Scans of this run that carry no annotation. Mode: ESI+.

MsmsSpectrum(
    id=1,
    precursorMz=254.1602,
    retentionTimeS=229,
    data=[(98.062, 13), (125.074, 19), (126.071, 4), (154.065, 5), (167.118, 11), (194.122, 4), (195.112, 40), (196.113, 7), (254.160, 100)]
)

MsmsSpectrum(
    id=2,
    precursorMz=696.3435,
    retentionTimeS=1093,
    data=[(147.116, 10), (239.046, 5), (337.021, 19), (393.084, 19), (525.181, 11), (526.188, 3), (581.245, 22), (582.250, 8), (637.308, 100), (638.313, 36), (639.317, 7), (696.345, 28)]
)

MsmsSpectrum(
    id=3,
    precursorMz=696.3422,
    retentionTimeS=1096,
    data=[(147.113, 9), (337.025, 14), (393.085, 11), (525.176, 9), (526.173, 3), (581.244, 25), (582.236, 8), (637.307, 100), (638.308, 35), (639.302, 9), (659.298, 3), (696.343, 22)]
)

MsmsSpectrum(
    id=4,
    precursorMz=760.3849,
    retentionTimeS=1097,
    data=[(124.086, 100), (125.079, 17), (126.067, 42), (230.145, 5), (637.319, 6), (756.466, 5), (757.494, 7), (760.384, 18)]
)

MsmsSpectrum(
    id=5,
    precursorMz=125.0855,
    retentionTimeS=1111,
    data=[(123.090, 44), (125.083, 100)]
)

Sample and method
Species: Bjerkandera adusta
Sample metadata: medium: potato dextrose agar; treatment: EGCG bioconversion by fungus
Study: 15 fungal isolates bioconversion EGCG
